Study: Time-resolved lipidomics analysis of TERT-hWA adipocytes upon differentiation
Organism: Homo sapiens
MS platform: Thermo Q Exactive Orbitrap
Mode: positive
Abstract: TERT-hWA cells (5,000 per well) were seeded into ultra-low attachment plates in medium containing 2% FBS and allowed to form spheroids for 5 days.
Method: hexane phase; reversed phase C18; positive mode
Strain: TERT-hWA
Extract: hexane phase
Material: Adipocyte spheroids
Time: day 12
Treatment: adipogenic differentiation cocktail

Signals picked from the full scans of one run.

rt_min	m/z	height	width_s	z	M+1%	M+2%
9.84	606.5104	4.2e4	11	-	-	-
9.84	485.3039	2.6e4	43	-	-	-
9.88	555.3820	5.5e4	35	-	-	-
9.88	563.3704	2.6e4	16	-	-	-
9.88	398.8895	2.3e4	24	-	-	-
9.92	517.4262	1.7e5	37	1	41	-
9.92	601.4447	1.2e5	21	1	36	-
9.92	580.4947	9.0e4	13	-	-	-
9.92	460.4732	6.5e4	21	-	-	-
9.92	698.5941	4.5e4	32	-	-	-
9.92	703.5478	4.3e4	27	-	-	-
9.92	752.7916	4.3e4	217	-	-	-
9.92	808.7539	3.0e4	59	-	-	-
9.92	409.2337	2.9e4	37	-	-	-
9.97	596.4896	1.7e5	19	1	39	-
9.97	562.4840	1.4e5	37	1	42	-
9.97	692.4812	1.2e5	11	-	-	-
9.97	624.5210	9.2e4	16	1	37	-
9.97	647.4236	9.0e4	21	1	47	-
9.97	750.7941	6.2e4	239	-	-	-
9.97	360.3629	5.6e4	21	-	-	-
9.97	617.4185	4.4e4	13	-	-	-
9.97	288.9556	3.3e4	51	-	-	-
9.97	305.2525	3.0e4	89	-	-	-
9.97	762.8207	2.9e4	108	-	-	-
10.01	1070.6518	2.9e5	11	1	79	35
10.01	1047.5761	1.8e5	11	1	74	-
10.01	513.3009	1.6e5	11	-	-	-
10.01	558.3587	1.6e5	11	-	-	-
10.01	1063.5504	1.6e5	11	1	74	-
10.01	999.2908	1.5e5	11	1	92	-
10.01	998.2902	1.5e5	11	-	-	-
10.01	1042.6208	1.4e5	11	-	-	-
10.01	661.4805	8.8e4	11	-	-	-
10.01	331.2024	6.2e4	202	-	-	-
10.01	656.5255	6.1e4	11	-	-	-
10.01	615.4297	5.6e4	11	-	-	-
10.01	682.5630	4.3e4	27	-	-	-
10.01	669.4050	4.0e4	11	-	-	-
10.01	709.8262	3.8e4	167	-	-	-
